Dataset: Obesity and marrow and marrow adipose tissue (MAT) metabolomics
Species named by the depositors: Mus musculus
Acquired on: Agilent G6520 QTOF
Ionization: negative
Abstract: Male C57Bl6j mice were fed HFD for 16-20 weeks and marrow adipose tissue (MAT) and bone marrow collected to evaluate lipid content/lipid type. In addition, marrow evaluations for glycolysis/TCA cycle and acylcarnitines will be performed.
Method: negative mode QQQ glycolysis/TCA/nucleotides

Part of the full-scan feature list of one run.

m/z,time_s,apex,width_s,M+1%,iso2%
334.214,213,2.4e3,33,-,-
331.198,213,1.9e3,8,-,-
614.337,213,1.2e3,11,-,-
369.117,214,2.8e3,10,-,-
295.077,214,1.3e3,27,-,-
317.125,214,1.1e3,11,-,-
786.534,215,1.3e3,16,56,-
623.324,216,1.6e3,16,-,-
609.368,216,1.2e3,10,50,-
677.255,216,1.2e3,28,-,-
503.314,216,1.1e3,8,-,-
283.036,217,1.3e3,29,-,-
393.215,217,1.2e3,4,-,-
160.120,217,1.1e3,15,-,-
253.141,217,1.0e3,16,-,-
251.133,217,1.0e3,10,-,-
328.116,218,2.7e3,12,-,-
211.136,218,2.2e3,25,-,-
421.169,218,1.6e3,6,-,-
243.194,218,1.3e3,13,-,-
158.127,218,1.2e3,21,-,-
293.014,219,1.8e3,34,-,-
350.039,219,1.5e3,14,-,-
347.194,219,1.3e3,12,-,-
556.328,220,1.7e3,10,-,-
149.048,220,1.1e3,21,-,-
168.111,221,1.3e3,27,-,-
239.079,221,1.3e3,21,-,-
174.129,221,1.1e3,4,-,-
433.202,221,1.0e3,10,-,-
190.052,222,1.8e3,30,-,-
643.296,222,1.5e3,13,-,-
572.297,223,3.0e3,22,27,-
432.317,223,2.0e3,37,-,-
242.016,223,1.3e3,17,-,-
373.201,224,2.9e3,37,-,-
500.299,224,1.9e3,16,-,-
309.129,224,1.8e3,15,-,-
319.009,224,1.4e3,30,-,-
403.195,224,1.3e3,19,-,-
